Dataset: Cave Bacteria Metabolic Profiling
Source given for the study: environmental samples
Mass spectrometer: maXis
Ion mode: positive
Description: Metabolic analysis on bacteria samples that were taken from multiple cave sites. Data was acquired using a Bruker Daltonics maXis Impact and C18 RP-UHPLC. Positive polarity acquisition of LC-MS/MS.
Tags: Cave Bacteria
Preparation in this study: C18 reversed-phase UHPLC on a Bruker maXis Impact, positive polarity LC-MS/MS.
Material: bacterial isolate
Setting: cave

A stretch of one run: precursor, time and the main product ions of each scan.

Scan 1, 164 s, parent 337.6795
84.0446	6
107.0489	5
115.0874	6
119.0499	4
129.1031	5
130.0505	66
131.0545	6
136.0760	53
143.1183	68
144.1202	5
147.0766	79
171.1127	10
227.1031	32
233.1288	73
234.1333	8
244.1295	100
245.1339	12
261.1236	19

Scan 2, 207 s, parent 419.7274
120.0811	13
127.0870	17
133.0609	13
138.1280	7
155.0822	100
156.0847	9
183.1495	65
213.0874	32
217.1340	63
218.1371	10
230.1143	83
231.1163	9
240.1708	21
245.1286	29
252.1346	28
337.2233	43
365.2176	11
399.2031	21

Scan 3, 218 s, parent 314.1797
98.0612	8
103.0559	7
110.0706	6
120.0817	42
127.0877	11
136.0779	5
143.1172	8
148.0760	8
155.0829	17
171.1149	5
183.0600	5
183.1502	6
217.1348	100
218.1373	12
219.1397	5
245.1301	46
246.1338	5
302.1512	10

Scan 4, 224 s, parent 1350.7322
155.0820	4
215.1399	8
229.1563	71
230.1583	8
272.1610	3
302.1505	8
376.2234	8
385.2448	8
399.2028	3
437.2042	7
530.2999	100
531.3013	26
532.3024	4
550.2877	10
581.3657	4
607.3083	8
821.4414	8
822.4439	4

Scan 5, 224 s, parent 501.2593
120.0803	16
133.0613	12
136.0763	19
155.0820	38
183.1495	30
204.1393	8
213.0871	31
217.1340	19
230.1142	100
231.1159	11
233.1293	24
240.1704	12
245.1284	15
252.1344	15
261.1245	16
301.1905	9
337.2237	27
365.2173	11

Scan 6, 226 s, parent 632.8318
147.0769	26
155.0818	23
183.1492	28
211.1437	10
213.0876	10
217.1333	42
229.1541	82
230.1572	20
244.1287	100
245.1303	30
252.1345	17
256.1292	20
263.1383	14
337.2229	29
360.1909	21
365.2179	20
375.2013	17
385.2285	13

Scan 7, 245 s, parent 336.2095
86.0968	8
98.0604	17
103.0550	16
120.0811	100
121.0850	8
126.0548	16
135.1056	6
167.1170	14
169.1326	9
171.1494	40
182.1179	9
195.1126	23
197.1276	10
199.1443	24
217.1328	17
245.1295	8
279.1671	7
294.1774	7

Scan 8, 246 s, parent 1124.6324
199.1442	7
342.1814	21
344.1821	16
383.2276	7
455.2627	18
472.2368	16
583.3235	48
584.3270	15
653.4001	11
781.4597	58
782.4603	28
783.4651	13
827.4291	7
926.4988	100
927.4995	57
928.5023	15
1120.6407	7
1124.6338	81

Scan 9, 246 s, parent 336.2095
86.0951	15
98.0602	25
120.0807	100
121.0845	11
126.0528	18
130.0653	30
132.1014	14
133.0757	16
134.0576	11
158.0605	18
158.0875	14
167.1176	20
169.1330	12
171.1486	55
195.1124	15
197.1289	17
199.1432	18
217.1345	21

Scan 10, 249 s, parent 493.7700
116.0703	92
120.0805	18
127.0879	14
136.0760	100
155.0820	86
183.1487	70
217.1332	98
218.1357	16
229.1547	29
235.1438	52
240.1690	25
245.1276	62
252.1344	39
263.1394	37
337.2212	72
338.2208	12
365.2169	35
399.2000	32

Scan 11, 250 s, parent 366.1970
95.0611	4
109.0757	3
110.0714	3
116.0708	18
128.0494	6
156.0444	36
157.0470	5
173.0714	6
184.0644	10
185.0700	4
210.1030	10
237.1136	4
247.0976	9
265.1083	100
266.1113	17
293.1026	49
294.1049	13
360.1827	4

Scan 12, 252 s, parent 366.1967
107.0610	4
116.0703	15
128.0489	7
129.0508	4
156.0451	34
157.0489	6
169.0761	4
184.0672	4
185.0693	8
210.1024	6
218.1219	4
237.1147	7
247.0962	11
252.1308	5
265.1083	100
266.1115	20
293.1021	60
294.1051	13

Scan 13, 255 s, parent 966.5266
169.1339	2
263.1390	12
360.1921	100
361.1943	18
362.1955	2
381.2125	3
409.2076	11
410.2097	3
459.2590	4
480.2803	4
508.2756	17
509.2781	5
607.3427	8
608.3455	2

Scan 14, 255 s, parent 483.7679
140.0705	29
169.1335	94
170.1358	13
195.1120	14
197.1284	100
263.1380	98
264.1405	22
292.1283	21
296.1960	87
297.1994	17
310.1385	29
360.1905	63
361.1938	13
367.2686	14
381.2117	28
393.2471	17
395.2646	37
409.2073	29

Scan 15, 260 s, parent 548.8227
120.0815	39
140.0712	32
169.1329	70
184.1079	25
185.0920	33
197.1281	100
212.1024	28
217.1333	60
230.1133	30
245.1277	42
279.1703	33
296.1963	80
376.2226	38
395.2640	31
473.2745	95
474.2779	33
507.2914	27
525.3008	31

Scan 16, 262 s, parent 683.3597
116.0702	6
120.0817	6
133.0607	7
155.0806	4
183.1476	10
211.1448	15
213.0857	9
215.1395	6
217.1322	5
226.1181	4
229.1555	9
230.1131	100
231.1169	15
245.1267	4
326.2088	4
327.1910	4
355.1844	13
360.1906	10

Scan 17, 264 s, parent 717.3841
169.1331	43
183.1484	13
211.1420	16
229.1531	40
230.1136	13
244.1299	13
245.1138	100
246.1159	18
310.1391	20
326.2072	14
381.2098	23
409.2054	47
410.2115	14
427.2726	17
455.2619	25
508.2755	31
583.3226	38
584.3223	14

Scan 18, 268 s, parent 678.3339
116.0706	20
183.1493	61
184.1522	10
211.1440	69
212.1465	6
229.1547	20
240.0514	9
241.0503	4
258.0625	22
259.0648	4
325.1400	100
326.1427	18
326.2062	27
327.2085	6
353.1344	49
354.1358	10
450.1863	10
563.2695	6

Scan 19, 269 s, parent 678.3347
116.0702	12
183.1488	59
184.1511	9
211.1439	51
212.1465	6
229.1548	17
230.1584	3
240.0508	8
244.1283	3
258.0605	22
325.1398	100
326.1419	23
326.2045	28
327.2108	4
353.1343	47
354.1385	11
450.1860	8
563.2700	6

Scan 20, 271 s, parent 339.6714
116.0702	26
146.0356	5
167.0604	10
185.0712	20
195.0556	8
203.1279	6
207.1479	7
212.0573	8
213.0654	7
230.0655	6
231.1232	18
240.0513	28
257.0797	16
258.0615	75
259.0648	10
296.1042	6
325.1393	100
326.1427	18

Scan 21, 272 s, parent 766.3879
116.0704	41
169.1342	43
183.1495	73
211.1422	79
229.1540	100
244.1285	81
245.1238	41
259.1222	56
263.1381	38
326.2050	66
344.1812	85
356.1783	49
360.1925	70
384.1689	48
409.2130	53
583.3248	42
607.3345	44
766.3837	80

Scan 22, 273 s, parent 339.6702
95.0283	12
116.0713	18
167.0598	91
181.0768	10
185.0706	89
195.0558	26
199.0861	12
212.0587	11
213.0653	32
231.1237	21
240.0510	35
257.0764	12
258.0617	68
259.0648	18
296.1015	27
324.0948	7
325.1391	100
326.1455	20

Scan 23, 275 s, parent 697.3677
126.0530	5
167.1180	4
183.1491	9
195.1129	9
211.1222	13
215.1382	6
225.1570	5
229.1532	20
244.1276	4
263.1384	50
264.1402	6
310.1924	16
311.1931	4
326.2064	5
338.1854	19
360.1908	100
361.1924	28
473.2768	9

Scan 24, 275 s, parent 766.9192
110.0710	36
116.0710	43
155.0770	34
169.1339	70
183.1496	90
199.1122	42
227.1049	32
229.1526	100
230.1122	47
230.1535	38
296.2023	39
310.1366	48
326.2082	68
344.1833	73
360.1898	51
381.2102	58
409.2059	82
508.2804	53

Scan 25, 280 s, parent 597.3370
120.0807	4
126.0550	5
129.1057	5
166.0850	6
183.1492	17
195.1134	8
210.1598	16
211.1444	13
212.1477	5
229.1529	15
238.1512	6
245.1376	10
263.1383	94
264.1411	23
273.1328	8
326.2029	8
360.1904	100
361.1924	32

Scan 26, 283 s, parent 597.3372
116.0683	6
126.0538	6
129.1025	6
166.0823	6
183.1491	10
195.1125	7
210.1568	17
211.1434	8
227.0790	6
229.1540	12
244.1258	9
245.1386	12
263.1379	90
264.1426	20
273.1374	7
328.1451	10
360.1898	100
361.1931	21

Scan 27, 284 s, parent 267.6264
93.0431	6
103.0545	10
110.0707	46
111.0734	6
121.0636	7
140.0488	21
141.0538	5
167.0601	100
168.0644	13
178.1344	6
185.0707	52
186.0736	11
195.0555	12
209.1041	6
212.0805	11
213.0671	11
227.1070	5
262.1329	6

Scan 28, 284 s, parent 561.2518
116.0706	51
129.1035	73
130.0638	31
136.0752	44
147.0744	31
157.1286	34
183.1492	51
229.1579	47
230.0637	31
244.1279	33
263.1384	57
304.1164	33
330.1187	65
394.1826	45
441.2124	76
525.2553	57
525.7511	66
561.2477	100

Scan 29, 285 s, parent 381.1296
108.8633	7
110.0721	19
120.0813	7
129.1015	7
156.0765	10
157.0988	9
167.0578	6
169.0748	10
178.1431	6
181.0965	6
182.0856	8
202.0504	7
202.1124	7
270.1170	8
280.1429	12
292.1483	7
338.1640	6
381.1289	100

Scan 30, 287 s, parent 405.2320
130.0648	8
147.0771	7
158.0590	9
195.1481	10
211.1240	7
211.1791	10
214.1204	100
215.1225	15
223.1439	27
227.1024	5
229.1334	14
239.1738	8
243.1499	12
244.1280	8
324.2055	11
342.2173	13
352.2002	7
391.2691	7

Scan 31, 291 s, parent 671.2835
116.0726	13
159.0882	10
183.1478	10
211.1432	20
229.1544	56
252.0757	100
253.0788	27
268.1072	25
278.0918	94
279.0953	13
296.1031	93
297.1063	19
361.1276	23
376.1915	22
425.1259	57
426.1270	19
443.1380	23
444.1353	15

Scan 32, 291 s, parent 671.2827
116.0712	14
129.1044	8
167.0615	9
183.1480	8
215.1402	8
229.1539	32
230.1557	8
252.0773	93
253.0795	9
268.1066	21
278.0919	100
279.0956	10
296.1034	55
297.1059	15
337.2229	8
361.1291	9
425.1247	39
443.1353	12

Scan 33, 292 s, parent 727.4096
183.1493	21
211.1422	14
213.1223	11
229.1549	93
230.1186	10
230.1549	17
261.1338	100
262.1367	12
263.1408	10
282.0872	10
289.1284	89
290.1305	14
291.1346	10
310.0806	17
314.1679	10
326.2073	12
386.1789	27
439.2896	14

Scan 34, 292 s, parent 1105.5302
116.0740	5
183.1498	5
195.1178	6
199.1842	5
229.1571	8
314.1326	5
326.2073	11
383.2198	5
421.1942	5
526.1844	5
562.2985	5
720.3383	5
928.7328	5
939.4553	6
1077.5669	6
1084.5365	16
1085.5637	11
1105.5283	100

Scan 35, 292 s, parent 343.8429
110.0703	100
129.1022	17
153.0996	31
168.1440	19
179.1172	18
187.0990	37
188.1003	22
202.1095	23
203.0984	18
230.1015	34
232.1167	29
235.1163	17
248.0815	17
269.1281	20
288.1489	25
296.1660	18
298.1567	26
341.1856	26

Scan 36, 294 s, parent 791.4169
183.1496	32
211.1433	16
217.1196	8
229.1543	100
230.1560	20
244.1297	9
258.0597	12
325.1396	76
326.1415	22
353.1341	67
354.1385	9
360.1859	31
439.2914	25
450.1818	28
534.2607	10
563.2698	12
564.2632	11
791.4073	12

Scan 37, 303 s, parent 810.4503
120.0815	4
167.1145	5
195.1122	5
211.1226	7
217.1344	7
229.1544	5
245.1296	11
279.1690	6
310.1911	9
338.1857	30
339.1872	5
342.1809	5
360.1912	11
376.2225	17
473.2739	100
474.2772	32
475.2788	5
810.4431	8

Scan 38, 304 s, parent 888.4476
147.0741	14
155.0816	22
229.1537	64
230.1118	17
230.1577	14
245.1259	10
263.1465	11
286.1736	27
287.1754	11
326.2061	13
359.1584	40
360.1917	15
383.2276	100
384.2324	34
428.2234	13
439.2949	14
485.2821	12
506.2241	11

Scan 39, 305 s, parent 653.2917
84.0831	9
183.1508	7
185.0711	7
199.1075	11
213.0642	7
217.1192	48
229.1530	14
230.1173	6
258.1646	6
296.1037	51
297.1027	13
298.1560	12
324.0970	100
325.1024	23
326.2081	12
330.2038	11
375.1845	7
437.1787	10

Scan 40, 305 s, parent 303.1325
82.9834	6
91.0527	6
95.0834	5
110.0710	6
116.0470	10
142.1217	7
144.0447	100
145.0462	13
158.0969	6
172.0246	6
173.1422	5
191.1207	9
193.0823	6
195.0622	5
203.1168	6
231.1293	6
262.0949	7
286.0901	6

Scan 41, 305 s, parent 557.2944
126.0572	15
136.0778	12
136.0969	11
145.0442	13
170.1143	32
213.0699	11
229.1528	15
263.1398	63
264.1118	62
264.1411	26
265.1098	19
280.1404	30
292.1058	37
295.1646	42
296.1679	11
360.1906	100
361.1934	24
400.2332	14

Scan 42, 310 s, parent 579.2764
86.1005	18
110.0709	30
116.0695	39
183.1483	17
188.0678	15
213.1218	18
214.1224	23
221.1247	21
229.1540	19
263.1387	18
285.1186	15
360.1907	15
361.1994	16
382.1706	22
383.1737	34
432.2081	86
433.2074	20
579.2800	100

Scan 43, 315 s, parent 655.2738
116.0706	4
183.1422	3
211.1445	6
213.1528	3
229.1513	5
230.1175	3
244.1276	3
263.1442	9
312.0881	4
330.2027	3
360.1953	5
361.1796	3
397.1744	7
398.1844	3
423.1745	4
425.1751	5
596.2581	4
655.2733	100

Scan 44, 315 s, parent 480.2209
124.0907	4
167.0586	15
185.0710	6
187.1100	8
195.0546	9
213.0652	6
214.0670	9
224.0756	5
226.0263	4
238.0962	20
248.1193	7
252.0734	4
266.0923	13
266.1279	100
267.1323	28
268.1380	6
294.1247	6
337.1717	4

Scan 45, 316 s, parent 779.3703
185.0702	3
198.1224	3
226.1179	10
227.1190	2
229.1573	2
280.1432	66
281.1469	13
308.1385	100
309.1412	25
310.1440	3
355.1606	8
356.1544	2
373.1767	2
455.2137	4
456.2194	2
472.2381	16
473.2429	4
662.2884	2

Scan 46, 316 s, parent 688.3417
116.0700	9
183.1501	35
184.1521	7
211.1429	37
212.1451	13
229.1548	12
240.0763	10
268.0699	10
326.1457	7
326.2045	27
327.2098	6
335.1499	100
336.1500	19
337.1538	9
363.1432	45
364.1444	8
460.2006	14
461.1985	5

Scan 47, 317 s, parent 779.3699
183.1493	5
191.1763	5
198.1229	8
226.1189	12
229.1562	5
244.1275	7
280.1428	58
281.1485	11
308.1367	100
309.1426	18
310.1461	6
355.1603	12
357.1669	6
360.1922	6
455.2097	5
472.2409	14
494.1717	5
496.2242	5

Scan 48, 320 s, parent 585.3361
101.0749	20
116.0760	24
123.1162	33
159.0659	27
216.1224	100
218.1267	21
229.1548	88
231.1490	20
243.1488	21
303.2056	52
314.1250	21
324.1296	36
357.0344	22
371.0894	19
392.1884	22
418.1399	20
558.0172	66
559.0117	22

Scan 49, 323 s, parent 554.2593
111.0791	10
116.0680	12
138.0821	10
185.0693	15
186.1196	11
211.1408	12
212.0826	11
213.0653	25
229.1511	15
263.1451	10
280.1465	10
289.0913	11
296.1018	85
297.1041	13
298.1612	11
324.0949	100
325.1000	15
338.2246	12

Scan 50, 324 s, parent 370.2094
110.0711	19
167.0584	43
185.0697	67
186.0692	29
188.0452	29
206.0531	20
211.0517	31
213.0693	20
229.1517	23
236.0809	34
237.0855	20
273.1335	100
278.1281	29
279.1341	21
301.1305	19
306.1230	58
324.1315	59
352.1281	27

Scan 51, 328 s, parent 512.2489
110.0716	4
120.0822	3
146.0695	3
149.0041	2
153.0763	3
167.0612	3
185.0699	5
195.0581	6
212.0813	12
213.0677	8
224.0823	3
262.1361	6
263.1549	2
280.1436	100
281.1465	15
308.1385	29
309.1394	5
314.1280	4

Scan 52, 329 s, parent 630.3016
116.0718	7
129.0988	7
183.1493	5
229.1538	51
230.1571	7
257.1093	6
261.0764	6
275.1175	5
279.0887	10
289.0710	6
307.0806	23
308.0831	5
356.1524	5
360.1875	4
373.1908	4
374.1613	100
375.1640	25
402.1600	11

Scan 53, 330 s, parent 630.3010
110.0716	10
111.0539	10
116.0760	13
144.0834	10
181.0964	10
213.0891	10
229.1531	60
230.1550	19
233.2011	11
289.0717	16
307.0805	23
374.1614	100
375.1638	32
376.1560	12
376.2010	11
440.2183	10
440.2600	10
549.6763	10

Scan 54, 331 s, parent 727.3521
116.0700	13
183.1498	42
184.1500	16
211.1431	63
212.1438	11
229.1547	9
230.1555	5
289.0654	6
307.0813	11
326.2049	27
374.0974	5
374.1592	100
375.1648	32
376.1627	8
402.1546	31
403.1603	19
499.2104	8
500.2077	11

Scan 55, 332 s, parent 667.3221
116.0743	4
129.1030	3
167.0578	4
185.0679	3
195.0565	8
213.0641	6
244.1311	2
264.1130	89
265.1163	20
266.1168	4
268.0626	2
292.1073	100
293.1097	34
294.1151	4
326.2052	3
360.1799	3
439.1680	3
622.0236	5

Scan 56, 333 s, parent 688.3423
116.0700	14
183.1491	76
184.1528	7
211.1437	65
212.1466	9
229.1558	8
250.0603	16
268.0711	24
269.0753	6
326.2067	25
327.2083	6
335.1501	100
336.1523	23
363.1440	67
364.1479	14
460.1963	19
461.1942	7
574.2732	4

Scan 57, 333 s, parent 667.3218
167.0597	4
185.0712	3
195.0556	3
213.0650	5
229.1547	3
264.1131	94
265.1159	17
292.1074	100
293.1099	19
294.1136	3
360.1914	3
622.0300	4

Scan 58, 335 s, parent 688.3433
116.0707	14
183.1489	87
184.1532	11
211.1438	72
212.1462	10
229.1544	10
250.0591	16
251.0617	3
268.0712	31
269.0748	6
326.2060	27
327.2100	6
335.1489	100
336.1523	29
363.1437	65
364.1469	20
460.1959	15
461.1967	7

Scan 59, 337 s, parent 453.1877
86.0958	6
97.0294	8
105.0704	10
116.0747	6
130.0687	6
135.0779	6
140.0699	7
155.1144	5
173.1239	5
181.0108	5
210.2284	9
216.9862	6
257.9123	6
319.1092	5
328.1340	6
341.2345	5
395.1818	6
453.1866	100

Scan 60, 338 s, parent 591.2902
105.0302	15
124.0753	10
229.1536	100
230.1568	39
238.0968	10
250.0613	16
266.0920	15
266.1270	11
268.0700	49
269.0808	10
331.2167	10
333.1712	12
335.1471	73
336.1512	20
363.1390	14
365.0640	11
503.1736	11
578.2900	11

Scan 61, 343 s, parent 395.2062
129.0958	7
155.0580	11
168.0680	17
169.0755	100
170.0803	22
181.0646	7
182.0702	34
183.0762	10
194.0713	81
196.0842	9
197.0906	7
222.1029	18
223.1117	13
224.1100	6
225.1347	22
252.1492	51
253.1547	7
341.2049	15

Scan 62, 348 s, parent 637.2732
97.1018	3
98.9845	5
121.1036	2
136.9985	3
155.0107	21
173.0202	4
211.0384	4
229.0456	8
234.9748	8
237.2227	3
247.0580	5
291.0013	3
309.0129	3
311.2571	100
311.3024	4
312.2603	26
313.2628	2
447.2512	3

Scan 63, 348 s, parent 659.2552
176.9929	37
195.0022	49
229.1541	15
252.0342	15
256.9605	24
269.0394	42
311.2547	89
312.2575	15
313.2646	15
330.9941	38
347.1099	16
349.0066	81
423.0412	16
487.2445	23
505.2500	30
567.2026	19
641.2424	15
659.2532	100

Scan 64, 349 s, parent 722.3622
126.0587	11
194.0724	15
195.1126	7
263.1378	74
309.1357	12
335.1853	11
336.1904	9
360.1895	100
361.1934	26
361.9980	7
363.1803	52
364.1876	10
374.1643	7
383.2254	7
410.1855	6
437.2046	8
453.0896	6
460.2304	13

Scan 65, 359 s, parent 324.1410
140.0485	7
167.0602	89
168.0627	10
169.0773	4
181.0755	3
185.0710	100
185.1100	3
186.0723	9
194.0710	7
195.0540	19
196.0620	3
212.0815	7
213.0648	34
214.0693	4
224.0791	6
262.1306	7
280.1439	62
281.1461	11

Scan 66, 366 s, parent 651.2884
82.0751	6
95.0853	6
98.9826	6
151.1479	7
155.0089	30
173.0213	12
211.0350	8
216.1000	5
229.0508	16
234.9764	17
291.0013	5
325.2719	100
326.2756	38
414.2269	5
428.1329	7
437.1968	6
438.1945	5
622.0242	13

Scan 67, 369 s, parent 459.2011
68.8919	11
102.0606	14
163.1123	11
167.0580	16
185.0703	32
195.0589	18
213.0683	14
218.0681	11
238.0984	10
248.1175	19
250.1163	10
266.1274	100
267.1384	18
294.1212	16
314.1259	15
337.1138	10
343.1404	12
391.1450	13

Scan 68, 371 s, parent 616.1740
84.0844	9
110.0772	9
130.1051	11
133.0578	8
205.0787	9
303.1954	9
306.6769	8
309.6778	9
325.2050	8
351.9634	10
435.1788	12
540.0055	10
557.1626	41
557.2288	9
558.1614	14
588.6324	9
614.1810	18
616.1739	100

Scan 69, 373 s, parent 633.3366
110.0703	5
116.0705	5
173.0859	5
183.1483	14
185.0673	5
195.0562	4
211.1411	15
213.0676	7
214.0608	5
229.1555	14
280.1439	100
281.1475	29
282.1474	5
308.1385	81
309.1423	18
310.1451	5
313.2734	6
326.2082	11

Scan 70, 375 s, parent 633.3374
124.0797	7
183.1493	16
211.1453	23
212.1442	6
213.0682	17
229.1572	13
280.1434	100
281.1434	26
308.1393	61
309.1436	16
311.2515	6
317.1483	11
325.1599	6
326.2092	15
367.1548	9
367.1951	7
379.1455	6
405.1885	9

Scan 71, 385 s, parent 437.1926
56.0123	14
86.0994	12
98.0620	13
116.0675	15
175.0937	12
180.1748	13
183.1492	12
198.1061	14
244.1417	14
284.1763	14
285.1220	12
319.0948	12
320.7160	11
350.2017	11
357.1930	12
394.2008	12
405.2264	12
437.1915	100

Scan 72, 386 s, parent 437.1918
98.9855	11
107.0891	13
116.9752	10
126.0567	10
141.1826	9
147.1200	11
149.0235	10
183.1495	11
184.8824	11
213.0626	10
221.0783	11
229.1520	11
244.1697	11
286.0627	9
297.0830	9
323.1234	10
379.2594	9
437.1925	100

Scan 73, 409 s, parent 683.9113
86.0974	57
201.1227	27
228.1964	100
229.1941	17
238.1830	17
242.1472	24
246.1382	19
256.1888	88
284.1582	25
312.1531	18
313.1573	18
314.2091	18
324.1927	17
341.2203	17
383.1829	17
454.2533	20
557.2775	17
567.3379	18

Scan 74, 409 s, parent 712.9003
86.0976	36
102.0565	16
111.0435	17
210.1794	25
228.1913	46
315.1889	18
361.1819	17
409.1815	21
429.7304	16
460.7592	33
461.2458	17
649.3617	36
690.8995	24
700.8813	21
704.3713	29
709.8986	42
710.4021	37
712.9036	100
